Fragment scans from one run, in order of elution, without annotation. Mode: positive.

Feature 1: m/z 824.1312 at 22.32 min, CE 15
#MZ,norm. int. %
317.1466,100
824.1331,29
428.0268,20
318.1505,13
136.0605,10
215.0803,7
159.0559,5
319.1430,4
319.1525,3
261.1208,2

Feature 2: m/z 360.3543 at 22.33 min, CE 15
#MZ,norm. int. %
360.3532,100
154.9435,30
105.0714,20
119.0810,20
291.7710,19
357.1328,19
173.9268,18
251.8686,18
299.1529,14
302.1483,14

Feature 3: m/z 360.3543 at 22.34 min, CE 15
#MZ,norm. int. %
360.3494,100
360.3569,93
268.2945,69
119.0840,53
266.2702,33
220.1405,31
305.9024,28
135.1143,23
91.0523,22
337.3076,20

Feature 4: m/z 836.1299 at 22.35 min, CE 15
#MZ,norm. int. %
329.1461,100
836.1327,24
330.1496,20
428.0241,19
836.1199,13
261.1205,11
781.2657,11
136.0601,10
664.2474,6
471.5157,6

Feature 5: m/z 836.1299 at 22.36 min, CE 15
#MZ,norm. int. %
329.1461,100
836.1420,19
428.0258,15
330.1490,11
836.1214,7
136.0593,6
114.0372,5
261.1249,4
129.0313,3
131.8419,3

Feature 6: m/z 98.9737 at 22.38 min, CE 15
#MZ,norm. int. %
73.0818,100
80.8897,89
63.0932,78
95.9778,77
53.9209,64
66.0052,61
94.8665,56
86.0989,53
59.8930,47
68.0052,47

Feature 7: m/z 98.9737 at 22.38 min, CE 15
#MZ,norm. int. %
76.9318,100
91.8591,61
59.0610,30
80.9635,28

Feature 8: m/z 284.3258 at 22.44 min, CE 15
#MZ,norm. int. %
284.3265,100
192.9782,4
199.0084,3
203.1746,2
176.1018,2

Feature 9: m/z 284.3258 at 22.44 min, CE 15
#MZ,norm. int. %
284.3253,100
241.2307,3
125.1055,3
190.9922,3
201.1072,2
210.1677,2
261.9976,2
109.0972,2
270.7082,2
248.8497,2

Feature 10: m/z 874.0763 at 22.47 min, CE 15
#MZ,norm. int. %
465.0704,100
447.0551,60
874.0770,54
492.8498,53
833.6116,48
820.9764,46
250.0879,45
132.1345,45
776.1083,42
622.3747,40

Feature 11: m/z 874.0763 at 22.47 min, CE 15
#MZ,norm. int. %
874.0772,100
465.0646,92
545.0290,64
379.0309,24
776.0984,19
348.3975,16
702.3303,15
467.0703,14
318.9628,14
574.0249,14

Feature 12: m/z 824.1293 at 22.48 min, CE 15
#MZ,norm. int. %
317.1461,100
428.0279,28
318.1490,23
136.0603,17
824.1215,15
319.1416,10
159.0573,8
419.3943,8
789.2029,6
769.5609,5

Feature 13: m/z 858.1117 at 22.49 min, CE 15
#MZ,norm. int. %
329.1470,100
249.0621,96
858.1168,93
449.1026,76
330.0488,52
507.3601,35
330.0587,21
590.3829,21
227.0820,20
241.0710,20

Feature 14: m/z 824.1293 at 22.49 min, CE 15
#MZ,norm. int. %
317.1461,100
318.1480,26
824.1306,25
428.0294,15
136.0572,15
99.0549,8
215.0800,6
243.1088,5
142.0833,4
338.3027,4

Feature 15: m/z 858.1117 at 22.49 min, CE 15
#MZ,norm. int. %
249.0614,100
329.1465,93
858.1160,82
449.1021,50
431.0946,49
330.0562,33
825.9533,27
330.1494,23
330.0482,23
250.0959,20

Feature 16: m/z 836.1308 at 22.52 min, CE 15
#MZ,norm. int. %
329.1461,100
836.1310,30
330.1501,17
428.0288,15
136.0593,11
331.1554,7
331.1636,7
227.0805,7
331.1427,5
159.0560,4

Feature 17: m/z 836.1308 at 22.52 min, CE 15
#MZ,norm. int. %
329.1456,100
836.1299,43
428.0272,18
330.1489,15
331.1606,10
136.0591,8
227.0802,6
159.0560,5
99.0536,5
331.1419,4

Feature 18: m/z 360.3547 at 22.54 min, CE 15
#MZ,norm. int. %
360.3580,100
333.2914,77
268.2939,71
288.7124,47
158.0869,44
261.7174,42
240.2601,38
328.9450,35
71.0025,34
239.7682,33

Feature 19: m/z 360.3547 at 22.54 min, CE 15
#MZ,norm. int. %
360.3540,100
268.2912,24
117.1364,14
178.9961,13
91.0533,11
268.2993,11
95.0850,10
77.0492,9
77.0827,9
194.0145,8

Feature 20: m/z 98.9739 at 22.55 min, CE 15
#MZ,norm. int. %
59.9215,100
79.0697,79
51.9722,54
83.0233,54
88.0814,46
74.8978,44
51.9011,41
67.9972,40
85.9380,38
52.9810,38

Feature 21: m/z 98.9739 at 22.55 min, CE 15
#MZ,norm. int. %
65.7513,100
72.1128,82

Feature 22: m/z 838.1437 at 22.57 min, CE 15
#MZ,norm. int. %
331.1612,100
838.1520,28
332.1646,20
329.1468,20
330.1488,17
428.0248,15
261.1245,9
331.1399,8
229.0970,8
136.0605,7

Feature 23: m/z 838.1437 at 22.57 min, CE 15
#MZ,norm. int. %
331.1620,100
838.1429,46
329.1446,19
428.0268,18
136.0589,18
332.1638,18
330.1509,18
261.1220,11
159.0540,10
332.1696,7

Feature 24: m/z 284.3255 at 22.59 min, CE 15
#MZ,norm. int. %
284.3247,100
276.2653,9
86.8904,5
97.0123,5
176.9234,5
212.0444,5
161.9221,5
179.9732,4
151.1555,4
217.1330,4

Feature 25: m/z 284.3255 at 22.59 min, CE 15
#MZ,norm. int. %
284.3245,100
199.1391,4
122.1040,4
202.2569,4
265.7596,4
94.8740,3
126.0864,2
190.1494,2
204.1189,2
185.8944,2

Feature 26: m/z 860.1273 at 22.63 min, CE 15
#MZ,norm. int. %
331.1590,100
860.1284,81
330.0523,50
838.1569,43
451.1199,34
251.0776,23
404.4550,23
433.1069,19
721.4820,19
839.1489,17

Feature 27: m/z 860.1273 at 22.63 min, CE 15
#MZ,norm. int. %
860.1180,100
860.1349,90
331.1637,77
331.1540,58
330.0561,57
241.0917,46
451.1237,46
251.0748,44
433.1083,44
312.0508,39

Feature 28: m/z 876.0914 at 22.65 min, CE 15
#MZ,norm. int. %
876.0941,100
778.1141,73
467.0804,69
731.7314,45
136.0585,43
643.0612,38
286.2791,34
487.4867,33
383.0708,32
547.0476,30

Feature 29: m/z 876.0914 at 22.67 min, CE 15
#MZ,norm. int. %
876.0905,100
467.0882,71
547.0518,47
512.9558,40
379.0305,34
250.0853,33
547.0411,30
467.0766,26
778.1277,24
684.6124,22

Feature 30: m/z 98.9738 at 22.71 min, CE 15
#MZ,norm. int. %
65.0198,100
58.9195,80
96.9739,77
62.0749,57
91.9401,54
64.9982,48
79.9391,45
76.9320,43
79.9562,40
62.0325,39

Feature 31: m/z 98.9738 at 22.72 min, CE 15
#MZ,norm. int. %
82.7177,100
51.6955,88
64.2774,88
64.3080,71
72.5998,67
76.0779,63
62.3092,59

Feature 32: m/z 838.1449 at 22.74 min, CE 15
#MZ,norm. int. %
331.1619,100
838.1461,28
428.0279,18
332.1651,15
136.0591,7
159.0560,7
261.1219,5
229.0956,5
99.0538,3
429.0304,2

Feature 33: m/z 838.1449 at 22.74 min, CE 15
#MZ,norm. int. %
331.1622,100
838.1467,35
428.0279,17
332.1651,15
136.0591,9
261.1217,5
229.0958,5
159.0567,4
99.0534,3
333.1632,2

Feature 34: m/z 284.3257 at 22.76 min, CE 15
#MZ,norm. int. %
284.3261,100
191.8621,15
124.8539,9
240.2368,7
174.8057,7
240.2267,6
256.9583,5
201.8768,5
166.9754,5
86.0570,5

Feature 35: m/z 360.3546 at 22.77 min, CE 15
#MZ,norm. int. %
360.3561,100
268.2945,63
119.0841,28
202.8365,26
327.1426,23
223.0784,20
323.7971,18
212.7642,17
82.9525,16
113.0019,16

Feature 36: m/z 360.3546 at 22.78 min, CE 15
#MZ,norm. int. %
360.3557,100
268.2971,23
355.2880,17
356.6703,15
233.0868,14
337.1996,12
289.1832,11
197.8653,11
323.0073,9
145.0643,9

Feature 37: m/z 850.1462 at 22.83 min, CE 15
#MZ,norm. int. %
343.1616,100
261.1209,69
850.1430,29
136.0609,21
262.1259,16
344.1710,13
344.1635,12
457.7033,12
428.0239,12
330.0527,9

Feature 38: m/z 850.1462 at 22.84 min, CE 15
#MZ,norm. int. %
343.1610,100
850.1536,31
428.0279,29
344.1656,27
261.1200,27
136.0593,21
345.1430,19
850.1374,17
83.0491,13
446.5169,6

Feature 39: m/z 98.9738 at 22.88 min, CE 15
#MZ,norm. int. %
59.0262,100
95.8985,99
62.9566,92
70.9222,84
83.9306,64
93.0156,59
51.9822,45
60.8941,41
92.1064,41
94.9818,41

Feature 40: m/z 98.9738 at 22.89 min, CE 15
#MZ,norm. int. %
81.8988,100
75.0284,95
95.0401,80
70.0298,65
77.0152,56
65.9198,44

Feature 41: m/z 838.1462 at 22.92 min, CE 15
#MZ,norm. int. %
331.1623,100
838.1447,26
428.0264,20
332.1642,16
136.0583,10
261.1205,9
184.0941,5
99.0535,5
159.0549,5
333.1642,5

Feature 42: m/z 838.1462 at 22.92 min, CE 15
#MZ,norm. int. %
331.1614,100
838.1432,26
332.1650,21
428.0268,12
136.0601,10
261.1205,9
229.0957,7
333.1562,6
330.1518,5
99.0549,3

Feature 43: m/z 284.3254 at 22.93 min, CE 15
#MZ,norm. int. %
284.3248,100
240.2271,12
185.9993,12
263.0123,10
82.9478,8
270.7906,8
82.9826,8
254.8359,7
109.9842,7
268.8553,6

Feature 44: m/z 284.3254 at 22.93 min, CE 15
#MZ,norm. int. %
284.3240,100
284.3295,30
166.0868,8
110.9035,7
209.2641,5
240.2295,5
268.2917,5
229.1650,5
102.8786,5
240.1730,5

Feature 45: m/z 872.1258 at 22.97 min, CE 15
#MZ,norm. int. %
872.1250,100
330.0535,98
261.1224,61
445.1062,58
450.0084,42
343.1560,41
463.1197,30
253.0950,29
365.1442,27
355.1612,26

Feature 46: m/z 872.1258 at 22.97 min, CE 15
#MZ,norm. int. %
343.1605,100
263.0788,73
872.1213,71
463.1175,56
330.0526,45
365.1457,35
261.1207,27
334.0260,24
445.1037,21
263.1196,20

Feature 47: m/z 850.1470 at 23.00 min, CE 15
#MZ,norm. int. %
343.1621,100
850.1461,48
261.1216,44
428.0277,33
344.1637,18
345.1770,14
136.0597,10
410.0166,6
262.1242,6
83.0478,5

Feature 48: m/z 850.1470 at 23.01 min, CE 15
#MZ,norm. int. %
343.1617,100
850.1465,52
261.1212,43
428.0269,29
344.1636,18
136.0597,14
345.1749,13
83.0479,8
243.1099,6
410.0164,5

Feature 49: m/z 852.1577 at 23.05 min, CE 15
#MZ,norm. int. %
345.1772,100
852.1541,33
428.0277,27
136.0593,21
261.1202,19
344.1652,19
346.1816,19
343.1618,18
243.1127,12
159.0560,9

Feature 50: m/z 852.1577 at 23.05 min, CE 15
#MZ,norm. int. %
345.1770,100
852.1606,37
261.1212,29
428.0267,26
343.1610,19
136.0589,16
344.1656,16
346.1796,16
262.1255,9
243.1102,6

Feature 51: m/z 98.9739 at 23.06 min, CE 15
#MZ,norm. int. %
83.1653,100
64.9244,87
69.5163,16

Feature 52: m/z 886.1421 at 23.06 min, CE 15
#MZ,norm. int. %
379.1602,100
428.0287,20
886.1530,20
380.1634,18
136.0595,10
886.1345,8
184.0919,5
379.0309,5
381.1619,5
479.0835,4

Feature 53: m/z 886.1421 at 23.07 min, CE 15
#MZ,norm. int. %
379.1602,100
886.1446,25
428.0281,23
380.1645,21
159.0564,9
136.0585,8
479.0870,6
99.0533,5
381.1636,4
541.0405,4

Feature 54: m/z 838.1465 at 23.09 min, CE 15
#MZ,norm. int. %
331.1621,100
332.1653,20
838.1373,19
838.1588,15
428.0286,14
136.0589,11
159.0556,8
428.0187,8
333.1646,6
184.0932,5

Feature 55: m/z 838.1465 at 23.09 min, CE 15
#MZ,norm. int. %
331.1624,100
838.1367,17
428.0290,16
332.1679,15
838.1511,15
332.1601,11
261.1223,10
333.1617,9
136.0580,8
229.0976,6

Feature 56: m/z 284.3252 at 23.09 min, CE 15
#MZ,norm. int. %
284.3269,100
150.1616,16
267.0649,11
60.0037,9
181.1843,9
144.0422,9
226.2528,7
269.2396,7
55.0530,7
156.1979,7

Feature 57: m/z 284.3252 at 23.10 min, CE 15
#MZ,norm. int. %
284.3264,100
145.0762,7
261.2708,6
225.1193,5
128.1527,3

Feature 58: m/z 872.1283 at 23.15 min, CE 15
#MZ,norm. int. %
365.1450,100
872.1312,33
366.1487,21
428.0247,11
136.0594,10
105.0318,8
263.0800,6
428.0335,6
330.0524,6
345.1785,6

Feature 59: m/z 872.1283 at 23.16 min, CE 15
#MZ,norm. int. %
365.1453,100
872.1293,42
428.0257,18
366.1431,16
366.1528,12
105.0320,11
136.0600,11
263.0791,6
367.1414,5
345.1780,5

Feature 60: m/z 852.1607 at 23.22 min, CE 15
#MZ,norm. int. %
345.1771,100
852.1613,33
428.0272,18
346.1795,18
261.1215,10
136.0593,10
159.0552,6
243.1102,6
347.1803,4
429.0291,3

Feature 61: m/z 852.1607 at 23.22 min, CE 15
#MZ,norm. int. %
345.1768,100
852.1598,37
428.0291,20
346.1798,17
261.1217,11
136.0592,10
347.1772,7
243.1116,6
159.0560,5
330.0548,3

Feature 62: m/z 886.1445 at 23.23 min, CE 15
#MZ,norm. int. %
379.1602,100
886.1430,32
380.1632,22
428.0267,19
136.0593,8
277.0948,5
159.0557,4
381.1566,4
261.1216,3
99.0546,2

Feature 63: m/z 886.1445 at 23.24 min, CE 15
#MZ,norm. int. %
379.1606,100
886.1442,30
380.1627,19
428.0264,14
136.0597,8
159.0556,6
277.0949,5
261.1237,5
381.1551,4
142.0830,4

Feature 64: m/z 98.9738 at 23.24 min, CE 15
#MZ,norm. int. %
86.0577,100
76.0059,74
79.9558,71
68.0297,65
79.9824,50
90.0949,44

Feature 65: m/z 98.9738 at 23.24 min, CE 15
#MZ,norm. int. %
82.3397,100
63.7824,43
66.6652,38
74.7345,36
91.8416,30
61.1946,29

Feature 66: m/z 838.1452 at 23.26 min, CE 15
#MZ,norm. int. %
331.1606,100
838.1400,26
428.0295,16
838.1514,16
332.1687,15
428.0193,9
588.0444,8
136.0592,8
177.1871,7
246.9742,7

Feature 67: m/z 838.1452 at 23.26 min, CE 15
#MZ,norm. int. %
331.1625,100
838.1419,28
332.1602,18
99.0542,15
428.0281,11
332.1666,11
159.0566,11
568.0178,10
136.0607,9
261.1237,8

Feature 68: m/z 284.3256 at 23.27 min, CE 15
#MZ,norm. int. %
284.3241,100
125.8878,16
207.1467,9
135.9566,9
92.9751,8
185.0437,7
268.3252,6
174.8293,5
132.0648,5
195.1853,5

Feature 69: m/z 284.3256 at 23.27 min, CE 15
#MZ,norm. int. %
284.3256,100
226.1347,7
88.0774,6
179.1530,6
59.0728,5
227.0591,4
163.8469,4
143.0864,4
213.0927,4
277.2552,3

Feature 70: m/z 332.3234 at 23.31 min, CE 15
#MZ,norm. int. %
332.3223,100
240.2635,61
93.9920,47
317.2980,32
92.0549,30
98.0748,25
259.9412,24
91.0517,21
211.8249,20
197.2350,19

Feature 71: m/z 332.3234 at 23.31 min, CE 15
#MZ,norm. int. %
332.3203,100
241.2636,65
245.8660,31
92.0533,28
91.0538,26
185.1259,20
219.1429,18
256.0735,18
260.9467,18
99.8727,17

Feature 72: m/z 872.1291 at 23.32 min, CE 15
#MZ,norm. int. %
365.1457,100
872.1255,24
428.0270,14
136.0590,10
872.1403,8
366.1485,8
105.0332,8
263.0782,7
345.1755,5
367.1460,4

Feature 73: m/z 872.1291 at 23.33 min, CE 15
#MZ,norm. int. %
365.1454,100
872.1296,57
366.1467,21
105.0321,20
136.0596,14
428.0236,13
367.1495,10
330.0500,8
263.0810,8
165.0335,5

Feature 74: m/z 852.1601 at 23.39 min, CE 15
#MZ,norm. int. %
345.1767,100
852.1566,31
428.0303,14
346.1786,13
261.1196,7
136.0609,6
159.0558,4
243.1156,4
378.7050,4
157.9827,3

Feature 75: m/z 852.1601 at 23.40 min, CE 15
#MZ,norm. int. %
345.1769,100
852.1652,25
243.1102,15
428.0289,14
346.1784,12
387.8374,6
347.1806,6
343.1634,4
428.0402,4
243.0757,4

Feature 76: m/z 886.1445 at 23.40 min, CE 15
#MZ,norm. int. %
379.1610,100
886.1489,27
428.0268,27
380.1631,22
136.0596,15
159.0548,7
184.0943,5
125.0413,5
585.5655,4
381.1501,4

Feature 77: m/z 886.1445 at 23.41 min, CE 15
#MZ,norm. int. %
379.1604,100
886.1472,34
136.0594,18
428.0256,16
380.1660,13
277.0952,10
381.1620,7
159.0543,7
91.0526,5
184.0954,4

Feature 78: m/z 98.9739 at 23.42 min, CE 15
#MZ,norm. int. %
60.9730,100
87.9153,50
50.0752,42
52.9256,40
68.0460,40
79.8946,35
91.8634,33
61.0201,29
78.9960,29
72.0784,27

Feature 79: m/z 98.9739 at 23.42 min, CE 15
#MZ,norm. int. %
61.6704,100
51.1629,82
70.0680,68

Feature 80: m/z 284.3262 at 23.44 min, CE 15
#MZ,norm. int. %
284.3266,100
256.0144,22
191.2339,10
50.0147,9
175.8886,8
270.1018,8
227.1644,6
164.8275,6
75.0722,6
175.8636,5

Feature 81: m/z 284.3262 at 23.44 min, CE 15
#MZ,norm. int. %
284.3264,100
264.1989,16
130.0152,8
127.0116,7
70.0783,6
267.1117,6
250.1589,5
164.9796,4
192.0002,4
243.2628,4

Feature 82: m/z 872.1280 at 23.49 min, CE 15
#MZ,norm. int. %
365.1447,100
872.1370,23
366.1481,20
428.0286,19
630.9839,11
263.0769,11
575.7004,11
465.1300,10
832.4384,8
835.2154,8

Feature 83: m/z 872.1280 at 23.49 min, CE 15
#MZ,norm. int. %
365.1433,100
872.1302,40
366.1467,23
428.0259,19
330.0515,8
410.0166,8
707.9828,7
345.1823,7
137.0637,6
345.1711,6

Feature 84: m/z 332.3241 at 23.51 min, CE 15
#MZ,norm. int. %
332.3232,100
303.8528,61
78.9435,53
227.1446,42
129.1356,35
243.7947,34
113.0219,34
118.8653,34
135.0635,34
91.0544,32

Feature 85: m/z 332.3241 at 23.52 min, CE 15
#MZ,norm. int. %
91.0509,100
119.0822,77
103.9875,74
112.0744,74
240.2639,74
53.0337,69
296.8436,67
78.9995,60
332.3197,54
80.0867,54

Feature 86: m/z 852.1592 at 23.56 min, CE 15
#MZ,norm. int. %
345.1782,100
852.1567,43
428.0321,14
346.1783,14
428.0237,14
344.1617,13
343.1624,11
261.1238,10
261.1170,9
136.0588,8

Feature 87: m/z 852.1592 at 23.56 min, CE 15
#MZ,norm. int. %
345.1771,100
852.1520,19
346.1784,19
99.0535,14
852.1694,9
167.1844,7
428.0291,6
261.1225,6
428.7260,5
477.4667,5

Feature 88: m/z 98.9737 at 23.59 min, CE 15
#MZ,norm. int. %
95.9282,100
66.0312,58
57.9274,36
87.1067,30
79.0053,29
77.0871,27
90.0014,23
58.9556,22

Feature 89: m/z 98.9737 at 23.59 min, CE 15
#MZ,norm. int. %
59.0527,100
59.1484,62
76.6914,53
54.5021,47
72.8280,41
80.0164,36
95.0826,34
65.6087,32
73.1773,30

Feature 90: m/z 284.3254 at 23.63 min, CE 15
#MZ,norm. int. %
284.3257,100
200.8316,7
254.1546,6
269.2456,6
157.1493,6
72.9862,5
125.9525,5
153.9867,5
65.9969,5
190.9958,5

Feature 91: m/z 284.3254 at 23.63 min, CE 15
#MZ,norm. int. %
284.3239,100
179.1391,7
249.7469,6
275.8919,6
269.0298,6
280.3452,5
104.0664,4
203.0617,4
121.1648,4
265.8663,3

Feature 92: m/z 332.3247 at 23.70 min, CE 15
#MZ,norm. int. %
332.3238,100
151.1827,65
284.0390,48
291.9427,48
119.0865,38
210.2490,35
291.6961,33
104.9394,33
97.9181,32
148.9279,32

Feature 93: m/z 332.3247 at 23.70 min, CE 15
#MZ,norm. int. %
332.3278,100
240.2642,44
312.1975,13
233.1558,13
64.9486,13
139.0030,12
59.0501,11
327.8223,11
288.3188,11
91.9274,11

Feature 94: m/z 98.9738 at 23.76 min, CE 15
#MZ,norm. int. %
77.0420,100
86.0891,83
74.0018,81
95.0819,69
94.0326,64
59.0606,61
69.9115,61
57.0173,39

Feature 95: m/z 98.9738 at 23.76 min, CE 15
#MZ,norm. int. %
96.3601,100
73.8834,85
84.5509,75
95.2085,73
88.0178,52
65.6101,51
84.2044,36
53.4798,28
69.0360,28
89.1690,28

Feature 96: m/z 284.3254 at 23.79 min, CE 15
#MZ,norm. int. %
284.3253,100
99.1098,6
147.9724,6
255.8476,5
246.1320,4
140.8278,4
198.7929,4
240.8873,4
192.0842,4
119.0483,3

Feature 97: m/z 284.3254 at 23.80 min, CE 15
#MZ,norm. int. %
284.3249,100
275.0862,10
222.2273,8
116.9804,4
173.0885,4
166.1926,4
269.2950,4
107.0852,3
145.1049,2
240.2337,2

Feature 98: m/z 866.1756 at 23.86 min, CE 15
#MZ,norm. int. %
359.1921,100
360.1952,21
866.1749,18
428.0270,12
261.1206,12
136.0591,6
361.1925,5
159.0565,5
257.1260,4
759.4330,4

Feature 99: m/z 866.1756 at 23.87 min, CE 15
#MZ,norm. int. %
359.1922,100
866.1760,35
428.0262,25
360.1960,23
136.0594,19
261.1204,12
159.0552,8
330.0515,6
603.6571,6
184.0924,5

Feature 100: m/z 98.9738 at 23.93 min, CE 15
#MZ,norm. int. %
85.1019,100
78.1065,50
50.0689,47
68.9163,44
82.0154,44
76.9194,30
87.9622,30
65.0096,27
93.0566,23
95.9714,23

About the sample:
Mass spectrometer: Waters SYNAPT G2-S
